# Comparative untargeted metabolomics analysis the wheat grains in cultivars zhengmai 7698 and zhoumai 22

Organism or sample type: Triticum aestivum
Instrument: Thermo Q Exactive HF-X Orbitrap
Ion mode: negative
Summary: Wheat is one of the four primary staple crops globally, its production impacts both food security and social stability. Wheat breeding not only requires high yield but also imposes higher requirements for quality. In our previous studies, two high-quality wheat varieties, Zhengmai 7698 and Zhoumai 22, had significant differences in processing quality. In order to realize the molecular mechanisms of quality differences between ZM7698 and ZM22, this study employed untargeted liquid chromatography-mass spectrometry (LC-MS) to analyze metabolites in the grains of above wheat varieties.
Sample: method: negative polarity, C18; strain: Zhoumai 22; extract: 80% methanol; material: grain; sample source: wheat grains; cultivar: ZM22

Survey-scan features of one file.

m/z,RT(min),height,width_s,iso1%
342.9829,6.24,2.8e6,36,-
459.0088,6.24,2.8e6,61,-
327.0254,6.24,2.1e6,48,-
577.0324,6.24,1.5e6,21,-
144.9908,6.24,1.3e6,6,-
343.0006,6.25,4.5e6,58,-
385.0108,6.25,4.3e6,46,-
312.9918,6.25,4.1e6,49,-
345.0162,6.25,4.0e6,46,-
382.9953,6.25,3.6e6,52,-
221.0816,6.25,3.5e6,5,-
483.0446,6.25,2.7e6,26,-
515.2863,6.25,2.7e6,29,-
157.0861,6.25,2.6e6,4,-
467.0337,6.25,2.6e6,42,-
447.2603,6.25,2.4e6,4,-
507.0279,6.25,2.3e6,52,-
439.2317,6.25,2.3e6,7,-
415.2348,6.25,1.9e6,2,-
225.0742,6.25,1.7e6,2,-
313.1659,6.25,1.7e6,3,-
505.0314,6.25,1.5e6,9,-
325.0094,6.26,4.7e6,46,-
380.9983,6.26,4.0e6,61,-
497.0245,6.26,3.8e6,39,-
359.2807,6.26,3.1e6,6,-
451.0209,6.26,2.3e6,70,-
289.1810,6.26,2.0e6,3,-
439.0391,6.26,1.4e6,25,-
199.1335,6.27,5.2e6,5,-
435.9578,6.27,3.4e6,4,-
375.0265,6.27,2.2e6,54,-
493.0492,6.27,1.5e6,27,-
411.0081,6.28,3.7e6,67,-
429.0176,6.28,3.1e6,58,-
467.2246,6.28,2.8e6,4,-
369.0165,6.28,2.8e6,46,-
404.9984,6.28,2.6e6,67,-
373.2496,6.28,2.5e6,3,-
344.9794,6.28,2.0e6,15,-
353.2326,6.28,1.8e6,8,-
407.0324,6.28,1.8e6,36,-
475.0395,6.28,1.6e6,9,-
169.0863,6.29,5.7e6,4,-
337.0099,6.29,5.0e6,42,-
302.9875,6.29,4.8e6,46,-
571.3107,6.29,4.6e6,6,33
346.9944,6.29,4.6e6,45,-
569.2948,6.29,4.0e6,8,-
357.0163,6.29,3.5e6,46,-
258.9814,6.29,3.3e6,25,-
392.9985,6.29,3.1e6,59,-
466.9962,6.29,2.4e6,61,-
237.0743,6.29,2.2e6,2,-
423.0275,6.29,2.0e6,63,-
400.9858,6.29,2.0e6,45,-
125.0961,6.29,2.0e6,4,-
446.9896,6.29,1.6e6,46,-
383.0316,6.29,1.5e6,37,-
322.9940,6.30,5.6e6,46,-
385.2234,6.30,5.4e6,5,-
374.9892,6.30,5.2e6,32,-
310.1639,6.30,4.7e6,4,-
417.0171,6.30,4.6e6,45,-
370.9949,6.30,4.3e6,46,-
377.0045,6.30,4.2e6,47,-
264.1582,6.30,4.1e6,4,-
348.9922,6.30,3.3e6,53,-
282.9814,6.30,3.2e6,51,-
437.0048,6.30,3.1e6,64,-
376.9859,6.30,2.9e6,55,-
461.0244,6.30,2.6e6,57,-
281.1759,6.30,2.5e6,5,-
500.9995,6.30,2.5e6,49,-
411.0268,6.30,2.3e6,52,-
463.0396,6.30,1.9e6,39,-
453.0365,6.30,1.4e6,9,-
545.0059,6.30,1.4e6,6,-
440.9985,6.31,4.1e6,50,-
313.0101,6.31,3.9e6,53,-
317.0983,6.31,2.1e6,3,-
491.0152,6.31,2.0e6,71,-
407.0139,6.32,3.1e6,55,-
357.2548,6.32,2.8e6,4,-
301.0278,6.32,1.5e6,9,-
465.0359,6.32,1.4e6,32,-
243.1002,6.33,9.2e6,5,-
249.1108,6.33,8.0e6,5,-
183.1384,6.33,7.0e6,4,-
311.0881,6.33,6.0e6,4,-
321.1709,6.33,5.8e6,5,-
415.3180,6.33,5.4e6,5,-
503.0152,6.33,3.0e6,49,-
461.3238,6.33,2.3e6,4,-
491.0338,6.33,2.0e6,46,-
379.0757,6.33,1.9e6,2,-
201.1491,6.33,1.8e6,3,-
221.1181,6.34,7.3e6,5,-
357.0934,6.34,6.1e6,4,-
351.2156,6.34,4.6e6,8,-
314.9879,6.34,4.5e6,39,-
274.9763,6.34,4.3e6,7,-
425.0807,6.34,2.6e6,4,-
515.0512,6.34,2.0e6,24,-
493.0672,6.34,2.0e6,2,-
447.0625,6.34,1.5e6,3,-
375.2652,6.35,6.6e6,4,-
317.0046,6.35,5.0e6,74,-
276.1275,6.35,4.0e6,4,-
393.0175,6.35,3.2e6,67,-
557.0247,6.35,1.8e6,33,-
455.0331,6.35,1.7e6,40,-
356.9796,6.35,1.6e6,34,-
502.9959,6.35,1.3e6,7,-
465.2085,6.36,6.7e6,8,22
469.0297,6.36,4.8e6,33,-
233.1157,6.36,4.4e6,7,-
453.0179,6.36,4.0e6,43,-
350.9890,6.36,4.0e6,60,-
439.0019,6.36,3.9e6,46,-
415.0017,6.36,3.9e6,52,-
471.0083,6.36,3.9e6,48,-
387.0076,6.36,3.5e6,54,-
447.0083,6.36,3.4e6,60,-
547.0215,6.36,3.2e6,39,-
477.0177,6.36,3.2e6,48,-
428.9988,6.36,3.1e6,65,-
360.9919,6.36,3.1e6,63,-
463.0021,6.36,3.0e6,51,-
427.0020,6.36,3.0e6,62,-
495.0085,6.36,2.8e6,51,-
350.1646,6.36,2.8e6,3,-
340.9854,6.36,2.7e6,56,-
535.0214,6.36,2.4e6,40,-
434.9897,6.36,2.3e6,60,-
475.0018,6.36,2.3e6,55,-
511.0399,6.36,2.2e6,40,-
525.0186,6.36,2.2e6,51,-
393.2761,6.36,2.2e6,3,-
471.0270,6.36,1.9e6,56,-
444.9927,6.36,1.9e6,66,-
387.1923,6.36,1.7e6,4,-
320.9796,6.36,1.7e6,10,-
549.0374,6.36,1.7e6,32,-
575.0146,6.36,1.6e6,36,-
545.0055,6.36,1.5e6,31,-
531.0464,6.36,1.5e6,3,-
473.0434,6.36,1.5e6,19,-
425.2526,6.37,8.6e6,8,21
423.2868,6.37,7.5e6,4,-
211.1335,6.37,4.9e6,6,-
473.0047,6.37,4.2e6,46,-
313.2751,6.37,4.1e6,5,-
483.0085,6.37,4.1e6,48,-
413.0049,6.37,4.0e6,54,-
283.0614,6.37,3.7e6,3,-
533.1963,6.37,3.6e6,8,-
408.9922,6.37,3.5e6,53,-
409.0114,6.37,3.2e6,58,-
467.0142,6.37,3.2e6,54,-
485.0245,6.37,3.0e6,49,-
235.1338,6.37,3.0e6,4,-
430.9956,6.37,2.9e6,56,-
533.0430,6.37,2.8e6,29,-
441.0181,6.37,2.7e6,63,-
289.1811,6.37,2.6e6,6,-
443.1667,6.37,2.5e6,4,-
488.9990,6.37,2.5e6,44,-
517.0309,6.37,2.4e6,42,-
468.9925,6.37,2.4e6,53,-
209.1292,6.37,2.3e6,2,-
561.0382,6.37,2.3e6,39,-
209.1179,6.37,2.1e6,7,-
523.0021,6.37,2.1e6,53,-
421.0293,6.37,2.0e6,40,-
436.9864,6.37,1.8e6,50,-
388.9859,6.37,1.8e6,55,-
351.0262,6.37,1.8e6,73,-
180.9884,6.37,1.7e6,8,-
513.0364,6.37,1.7e6,38,-
543.0083,6.37,1.7e6,40,-
547.0592,6.37,1.5e6,28,-
324.2182,6.38,9.5e6,5,20
373.1632,6.38,6.8e6,5,-
455.0142,6.38,5.9e6,45,-
451.0021,6.38,4.4e6,49,-
406.9955,6.38,4.1e6,47,-
519.0269,6.38,3.8e6,36,-
515.0148,6.38,3.7e6,43,-
501.0364,6.38,3.3e6,33,-
449.0237,6.38,3.1e6,49,-
372.9916,6.38,3.0e6,63,-
529.0310,6.38,3.0e6,37,-
461.0056,6.38,2.9e6,65,-
509.0242,6.38,2.8e6,45,-
533.0056,6.38,2.6e6,42,-
485.0049,6.38,2.6e6,61,-
469.0114,6.38,2.3e6,66,-
497.0053,6.38,2.2e6,57,-
601.1837,6.38,2.1e6,6,-
